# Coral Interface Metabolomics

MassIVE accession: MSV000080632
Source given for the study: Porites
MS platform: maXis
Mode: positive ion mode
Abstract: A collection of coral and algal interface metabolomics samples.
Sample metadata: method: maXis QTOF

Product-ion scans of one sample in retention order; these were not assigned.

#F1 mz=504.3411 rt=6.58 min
[98.0287,13] [104.0945,25] [104.1123,9] [146.9748,22] [171.1140,9] [176.0564,11] [237.1177,10] [241.1015,10] [389.2288,10] [445.2639,100] [447.2811,10] [467.1542,15] [487.2209,10] [504.3472,15]

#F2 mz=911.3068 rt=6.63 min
[184.0716,14] [192.0542,14] [239.8439,14] [435.6660,14] [452.1292,14] [467.1498,100] [467.9474,16] [468.1458,78] [469.1387,30] [485.1425,21] [485.1687,11] [492.1832,11] [553.3519,12] [911.3007,21]

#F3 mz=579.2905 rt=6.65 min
[150.0155,9] [174.1073,9] [184.0662,19] [267.1195,9] [301.1384,100] [302.1417,31] [337.1054,8] [342.1939,9] [371.2672,11] [421.2810,9] [435.1972,8] [437.1734,10] [467.1429,11] [564.3765,9]

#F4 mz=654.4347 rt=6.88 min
[87.0850,13] [104.0963,9] [104.1124,12] [117.0781,11] [125.0015,10] [184.0650,100] [185.0688,15] [219.1626,9] [231.0050,11] [309.2480,10] [324.7385,10] [374.2227,10] [395.1423,9] [604.3903,19]

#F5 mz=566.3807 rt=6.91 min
[103.9846,12] [161.1099,13] [168.0877,11] [184.0654,100] [233.0823,10] [265.0961,11] [313.1475,11] [319.1172,12] [341.2019,11] [344.1384,11] [375.2538,11] [415.1428,11] [455.1736,18] [566.3808,11]

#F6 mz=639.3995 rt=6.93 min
[86.0840,9] [184.0686,12] [185.0681,8] [197.9782,7] [304.0710,7] [448.1474,9] [467.2875,8] [485.2974,15] [485.3402,10] [566.3895,7] [621.3889,19] [622.4008,14] [623.3935,11] [639.3992,100]

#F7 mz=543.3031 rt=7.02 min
[184.0585,12] [189.1092,9] [198.9639,11] [210.1223,11] [224.0896,16] [342.8999,11] [387.3248,11] [399.2481,10] [407.1451,13] [485.3456,100] [485.4276,11] [486.3416,21] [487.3441,11] [519.1755,11]

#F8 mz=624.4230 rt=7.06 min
[184.0665,100] [185.0687,8] [293.0831,10] [320.7739,10] [321.1941,11] [347.2131,11] [392.1521,8] [438.6749,9] [461.1001,8] [465.1857,10] [503.3414,8] [530.4422,9] [540.0864,10] [606.3905,8]

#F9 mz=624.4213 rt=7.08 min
[72.0616,12] [111.0462,10] [126.8844,11] [180.9033,10] [184.0669,100] [185.0688,14] [196.0669,11] [250.8127,11] [305.2093,11] [339.1045,10] [563.2874,10] [605.2271,13] [622.0240,15] [624.4274,18]

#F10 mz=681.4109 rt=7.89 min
[256.8175,20] [351.2803,33] [352.3104,13] [375.2235,13] [423.2378,13] [449.3101,12] [527.3072,19] [603.3862,26] [605.2427,33] [621.3891,17] [621.5616,16] [622.4044,15] [665.2515,28] [681.4141,100]

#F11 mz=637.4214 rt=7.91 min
[123.0949,10] [184.0659,18] [262.2392,9] [263.9159,12] [310.1748,10] [410.6508,13] [499.2069,13] [503.2568,9] [545.3694,17] [559.2322,29] [560.2300,15] [619.2522,18] [620.2473,18] [637.4228,100]

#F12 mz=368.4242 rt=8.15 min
[107.0767,7] [109.0629,10] [133.0947,10] [142.9899,8] [151.1012,7] [161.0872,8] [179.0766,7] [187.1358,10] [212.1100,7] [223.0943,9] [312.9960,8] [324.3088,9] [352.1614,11] [368.4208,100]

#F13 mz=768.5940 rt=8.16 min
[184.0672,100] [190.0841,15] [196.8603,19] [206.8905,13] [314.7661,15] [374.7443,14] [388.7079,15] [425.7447,13] [430.6922,15] [434.8369,11] [446.6621,15] [550.6016,24] [586.6320,11] [768.5978,22]

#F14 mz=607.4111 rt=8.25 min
[176.1068,12] [195.1016,9] [202.1627,10] [296.1724,8] [337.1100,14] [350.1908,8] [369.2288,10] [462.2541,8] [516.3680,8] [517.3542,9] [537.2084,8] [577.2410,8] [589.3964,12] [607.4125,100]

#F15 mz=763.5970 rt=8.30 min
[104.0353,6] [116.0619,7] [116.0884,9] [184.0662,17] [198.8506,9] [402.2979,39] [403.1684,6] [403.3094,18] [429.2725,7] [461.3828,8] [478.2198,6] [483.2845,7] [548.6057,7] [763.5963,100]

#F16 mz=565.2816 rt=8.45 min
[452.2605,4] [460.2177,5] [477.2832,6] [489.2610,5] [515.2360,6] [533.2543,5] [534.2583,6] [534.2994,5] [535.2314,6] [536.2401,5] [538.2894,5] [547.2656,11] [548.2738,4] [565.2787,100]

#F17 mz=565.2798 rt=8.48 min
[101.0138,5] [111.0296,5] [198.8606,5] [396.1584,5] [463.2104,5] [477.2318,7] [533.2565,6] [534.2562,6] [536.2599,9] [538.2836,8] [547.2720,16] [548.2750,5] [550.2606,5] [565.2808,100]

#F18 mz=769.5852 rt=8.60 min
[124.9861,12] [184.0669,100] [185.0665,12] [256.8138,15] [258.8088,12] [272.0388,11] [432.6960,14] [451.2497,13] [481.2599,13] [548.6147,16] [550.6174,14] [592.1874,11] [666.5199,11] [765.6539,12]

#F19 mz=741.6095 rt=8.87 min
[116.0586,28] [311.8172,11] [314.7695,14] [364.8231,10] [365.7912,11] [367.7823,17] [369.7766,20] [370.7390,14] [372.7296,11] [380.3147,40] [381.3164,21] [422.7716,10] [439.3916,16] [741.6179,100]

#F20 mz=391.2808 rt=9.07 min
[80.9303,8] [93.0583,11] [138.0833,9] [149.0138,100] [150.0138,15] [159.1062,10] [166.0938,8] [167.0264,8] [179.1326,10] [250.1651,9] [251.9226,9] [309.1539,8] [312.2128,10] [389.1748,10]

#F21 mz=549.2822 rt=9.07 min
[90.9681,15] [103.9949,14] [109.0858,13] [137.0853,16] [236.9774,13] [256.8198,13] [258.1225,12] [268.3007,12] [318.7555,14] [330.7379,14] [520.2510,13] [521.2834,14] [547.2628,22] [549.2886,100]

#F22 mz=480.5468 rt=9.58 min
[156.9482,8] [184.8793,9] [185.1445,8] [228.2244,12] [253.0353,14] [256.2674,9] [256.2997,9] [282.7551,8] [288.0647,8] [309.1079,9] [310.1082,8] [337.1002,8] [378.9053,9] [480.5457,100]

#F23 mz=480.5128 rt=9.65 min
[138.8435,6] [167.0944,8] [185.8786,11] [214.2463,7] [227.7984,6] [228.2235,10] [228.2556,6] [256.2590,23] [257.2575,15] [287.8525,6] [300.8564,7] [337.0956,12] [355.0847,6] [480.5132,100]

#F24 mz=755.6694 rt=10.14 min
[254.8197,18] [256.8164,36] [314.7743,25] [355.8829,18] [428.7020,39] [430.6965,54] [432.6958,66] [434.6890,39] [483.6985,23] [486.6615,20] [487.7005,23] [488.6540,82] [490.6515,100] [546.6129,26]

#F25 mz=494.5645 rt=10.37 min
[176.0619,11] [205.0787,11] [225.0165,10] [226.0195,11] [233.0186,11] [242.2731,10] [251.2822,10] [270.3109,14] [308.1163,10] [328.1181,11] [354.2946,10] [449.3271,10] [492.3820,13] [494.5640,100]

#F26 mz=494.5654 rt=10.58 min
[82.9295,11] [109.0669,11] [163.0002,10] [163.0637,9] [231.9696,10] [233.0177,10] [241.0399,9] [251.0458,10] [307.1015,10] [325.0858,11] [406.1915,8] [438.1548,9] [469.6857,8] [494.5626,100]

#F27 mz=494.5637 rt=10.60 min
[140.8980,12] [242.2756,10] [256.2571,12] [256.2884,14] [273.3147,15] [321.1901,11] [327.1242,13] [327.1530,12] [342.3109,10] [367.1755,13] [433.1750,12] [450.9751,13] [491.2654,11] [494.5650,100]

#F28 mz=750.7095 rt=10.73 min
[196.8513,24] [198.8551,19] [254.8174,27] [256.8188,33] [372.7352,73] [374.7344,39] [427.7376,20] [428.6962,53] [430.6935,100] [432.6914,84] [433.7310,21] [434.6827,22] [482.7308,21] [486.6554,40]

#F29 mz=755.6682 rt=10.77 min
[254.8196,26] [256.8142,28] [372.7298,48] [428.7031,26] [430.6931,42] [432.6916,45] [434.6892,30] [436.6895,21] [485.6953,25] [486.6621,29] [488.6559,100] [490.6515,98] [494.6542,20] [544.6250,29]

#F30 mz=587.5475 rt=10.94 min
[111.0507,18] [159.1103,16] [177.0659,12] [198.8495,12] [254.8202,27] [256.8148,20] [258.8161,21] [270.9621,13] [310.1124,13] [470.2555,13] [505.3337,15] [517.2721,12] [581.9285,12] [587.5466,100]

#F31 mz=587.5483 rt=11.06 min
[113.1174,11] [146.9994,9] [161.1250,9] [162.9876,9] [167.0301,9] [174.0916,10] [206.8938,11] [219.9195,9] [254.8113,11] [258.8137,11] [337.1037,11] [362.1353,10] [389.2605,9] [587.5460,100]

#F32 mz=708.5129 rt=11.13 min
[164.9097,14] [256.8165,13] [312.7846,12] [382.2141,14] [439.2068,17] [495.2655,58] [496.2636,14] [551.3270,67] [552.3326,33] [552.3871,15] [607.3872,67] [608.3933,43] [663.4577,100] [664.4510,49]

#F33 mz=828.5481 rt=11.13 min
[103.9422,4] [123.0929,4] [124.0743,11] [148.0776,7] [162.0904,4] [163.0865,4] [164.1082,8] [165.1035,16] [166.0890,100] [167.0896,8] [183.1998,4] [196.8615,5] [685.4500,13] [686.4247,4]

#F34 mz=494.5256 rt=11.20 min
[104.9902,14] [145.0051,12] [196.8605,17] [198.8568,11] [256.0876,11] [256.2542,25] [287.0458,12] [295.0869,10] [315.0559,10] [323.1379,11] [340.9400,10] [411.1532,13] [479.2709,11] [494.5262,100]

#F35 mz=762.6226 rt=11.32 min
[254.8165,36] [256.8134,25] [318.7654,27] [320.7667,21] [372.7362,34] [428.6982,20] [430.6922,49] [432.6917,33] [434.6941,28] [488.6553,23] [490.6510,40] [546.6161,47] [548.6079,100] [550.6080,54]

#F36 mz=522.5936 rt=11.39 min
[80.9336,7] [137.1219,7] [146.9846,6] [222.0318,6] [233.0210,7] [256.8210,6] [258.8118,5] [274.0841,6] [336.2035,6] [377.2000,8] [416.3576,7] [497.1294,6] [520.2536,11] [522.5938,100]

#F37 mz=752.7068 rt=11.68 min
[254.8171,29] [256.8129,35] [370.7401,16] [372.7372,22] [427.7396,15] [428.6960,20] [429.7342,26] [430.6958,41] [431.7274,20] [432.6877,100] [434.6888,33] [487.6968,19] [488.6548,33] [490.6548,21]

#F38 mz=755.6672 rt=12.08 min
[254.8150,29] [255.1475,18] [256.8146,48] [258.8162,20] [372.7314,36] [374.7320,33] [428.7020,19] [430.6956,24] [432.6930,26] [434.6914,48] [486.6556,42] [488.6569,100] [544.6182,32] [546.6120,25]

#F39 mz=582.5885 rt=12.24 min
[176.0875,14] [177.0940,15] [206.8810,25] [231.7629,14] [281.2912,32] [282.2728,100] [283.2761,25] [284.2871,15] [299.3032,54] [300.3044,18] [377.2689,14] [469.2532,14] [579.4829,15] [580.4999,18]

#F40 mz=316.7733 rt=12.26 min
[149.0455,58] [174.0050,58] [181.0718,62] [183.0837,57] [192.2195,55] [209.0663,67] [216.0919,53] [216.1153,56] [221.1238,60] [237.1102,64] [238.0769,57] [256.1165,65] [288.1356,68] [315.1749,100]

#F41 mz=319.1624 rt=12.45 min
[95.0673,11] [121.8452,9] [213.1066,52] [214.1036,10] [222.0906,12] [223.1001,11] [230.0692,10] [237.1055,19] [253.1163,10] [265.1381,10] [275.1192,10] [278.1356,19] [302.1920,10] [319.1617,100]

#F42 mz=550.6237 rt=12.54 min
[147.0404,10] [162.0397,11] [181.0746,11] [198.8605,18] [207.0934,10] [231.0592,10] [256.8176,12] [282.3143,14] [319.0048,10] [347.1949,8] [353.1728,8] [363.2027,8] [365.0349,9] [550.6266,100]

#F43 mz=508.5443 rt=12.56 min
[102.0778,7] [162.9930,7] [196.8587,7] [198.8531,13] [256.2573,11] [257.2643,9] [329.1205,8] [335.1765,7] [336.7959,8] [337.0951,7] [357.1860,7] [363.1695,9] [452.7984,9] [508.5438,100]

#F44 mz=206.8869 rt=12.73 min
[83.0481,14] [106.0566,11] [107.0503,16] [109.0296,11] [122.0824,11] [124.0787,20] [141.8297,11] [148.0784,26] [149.0805,13] [150.0588,100] [165.0576,11] [165.1022,16] [187.0919,12] [189.0959,14]

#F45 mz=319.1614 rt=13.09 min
[107.0476,8] [173.0981,7] [196.0744,7] [212.0944,8] [213.1077,29] [214.1113,11] [229.0711,7] [237.1081,14] [238.0985,19] [259.0896,7] [275.1146,7] [278.1332,10] [302.1306,16] [319.1630,100]
